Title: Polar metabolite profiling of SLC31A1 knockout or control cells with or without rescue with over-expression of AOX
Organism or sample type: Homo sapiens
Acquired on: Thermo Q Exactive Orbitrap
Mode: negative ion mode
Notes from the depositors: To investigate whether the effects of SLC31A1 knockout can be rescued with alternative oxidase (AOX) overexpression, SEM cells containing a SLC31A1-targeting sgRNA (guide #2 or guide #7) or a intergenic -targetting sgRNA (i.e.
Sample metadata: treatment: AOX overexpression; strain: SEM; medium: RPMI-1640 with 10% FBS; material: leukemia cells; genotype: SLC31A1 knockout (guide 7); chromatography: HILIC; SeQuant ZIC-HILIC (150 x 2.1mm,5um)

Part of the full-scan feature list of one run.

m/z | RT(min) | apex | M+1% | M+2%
258.000 | 5.00 | 5.9e6 | - | -
232.994 | 5.00 | 4.0e6 | - | -
175.486 | 5.00 | 3.5e6 | - | -
153.989 | 5.00 | 2.9e6 | - | -
205.974 | 5.00 | 2.3e6 | - | -
140.990 | 5.00 | 1.8e6 | - | -
307.989 | 5.02 | 7.1e7 | - | -
122.991 | 5.02 | 5.5e7 | - | -
205.987 | 5.02 | 1.2e7 | - | -
321.985 | 5.02 | 3.3e6 | - | -
259.970 | 5.02 | 2.9e6 | - | -
258.018 | 5.04 | 4.1e6 | - | -
394.749 | 5.04 | 3.2e6 | - | -
227.005 | 5.05 | 1.9e7 | - | -
398.958 | 5.05 | 6.2e6 | - | -
175.010 | 5.05 | 6.0e6 | - | -
87.997 | 5.05 | 5.0e6 | - | -
198.002 | 5.05 | 3.8e6 | - | -
225.997 | 5.05 | 3.3e6 | - | -
200.013 | 5.05 | 1.9e6 | - | -
394.966 | 5.07 | 2.4e9 | 16 | 8
306.986 | 5.07 | 5.7e8 | - | -
276.988 | 5.07 | 3.5e7 | 9 | -
153.997 | 5.07 | 4.0e8 | - | -
110.991 | 5.07 | 3.6e7 | - | -
138.020 | 5.07 | 3.2e7 | - | -
155.993 | 5.07 | 1.8e7 | - | -
123.999 | 5.07 | 9.0e6 | - | -
170.995 | 5.07 | 8.3e6 | - | -
309.985 | 5.07 | 6.7e6 | - | -
257.963 | 5.07 | 6.7e6 | - | -
257.871 | 5.07 | 5.9e6 | - | -
394.758 | 5.07 | 4.6e6 | - | -
184.023 | 5.07 | 2.9e6 | - | -
108.004 | 5.07 | 2.2e6 | - | -
258.010 | 5.09 | 8.9e6 | - | -
257.996 | 5.10 | 1.6e7 | - | -
199.983 | 5.10 | 6.2e6 | - | -
106.996 | 5.10 | 5.1e6 | - | -
206.990 | 5.10 | 1.8e6 | - | -
242.005 | 5.10 | 1.7e6 | - | -
228.013 | 5.12 | 3.6e7 | 12 | 4
269.039 | 5.12 | 1.0e7 | 16 | -
272.002 | 5.12 | 9.1e6 | - | -
198.015 | 5.12 | 7.8e6 | - | -
258.092 | 5.12 | 5.5e6 | 16 | -
758.971 | 5.12 | 5.4e6 | - | -
245.015 | 5.12 | 4.2e6 | - | -
275.014 | 5.14 | 1.7e7 | 19 | -
362.993 | 5.14 | 1.3e7 | 20 | -
395.050 | 5.14 | 1.7e6 | - | -
154.996 | 5.17 | 2.0e6 | - | -
154.003 | 5.17 | 1.8e6 | - | -
110.991 | 5.20 | 1.8e7 | - | -
126.968 | 5.20 | 1.7e6 | - | -
257.866 | 5.20 | 1.6e6 | - | -
135.057 | 5.22 | 2.8e6 | - | -
307.004 | 5.22 | 2.2e6 | - | -
258.098 | 5.22 | 1.7e6 | - | -
395.036 | 5.26 | 2.6e6 | - | -
80.965 | 5.29 | 2.5e6 | - | -
89.024 | 5.32 | 2.4e7 | - | -
94.981 | 5.32 | 2.2e6 | - | -
257.967 | 5.37 | 8.2e6 | - | -
277.992 | 5.39 | 1.8e6 | - | -
106.996 | 5.42 | 2.5e6 | - | -
139.023 | 5.42 | 2.1e6 | - | -
258.977 | 5.44 | 3.2e6 | - | -
94.996 | 5.44 | 2.1e6 | - | -
394.993 | 5.47 | 6.8e6 | - | -
394.987 | 5.47 | 4.9e6 | - | -
257.875 | 5.54 | 2.5e6 | - | -
258.095 | 5.54 | 2.4e6 | - | -
89.024 | 5.59 | 2.7e7 | - | -
257.954 | 5.63 | 3.3e6 | - | -
257.993 | 5.64 | 4.3e6 | - | -
398.960 | 5.66 | 2.4e6 | - | -
395.173 | 5.66 | 2.1e6 | - | -
257.970 | 5.71 | 4.0e6 | - | -
177.041 | 5.71 | 3.3e6 | - | -
191.020 | 5.71 | 2.1e6 | - | -
394.897 | 5.73 | 1.8e6 | - | -
130.087 | 5.76 | 3.4e6 | - | -
129.019 | 5.79 | 7.5e6 | 6 | -
142.999 | 5.81 | 3.5e6 | - | -
233.031 | 5.81 | 2.9e6 | - | -
394.931 | 5.81 | 2.7e6 | - | -
153.992 | 5.81 | 2.7e6 | - | -
111.009 | 5.81 | 2.6e6 | - | -
147.030 | 5.81 | 2.1e6 | - | -
112.988 | 5.83 | 2.5e6 | - | -
89.024 | 5.86 | 3.3e7 | - | -
190.036 | 5.86 | 2.2e6 | - | -
99.009 | 5.88 | 3.3e6 | - | -
153.993 | 5.88 | 2.5e6 | - | -
139.989 | 5.96 | 4.4e6 | 7 | -
395.036 | 5.98 | 1.7e6 | - | -
138.002 | 5.98 | 3.0e6 | - | -
394.987 | 5.98 | 2.7e6 | - | -
395.948 | 6.00 | 2.0e6 | - | -
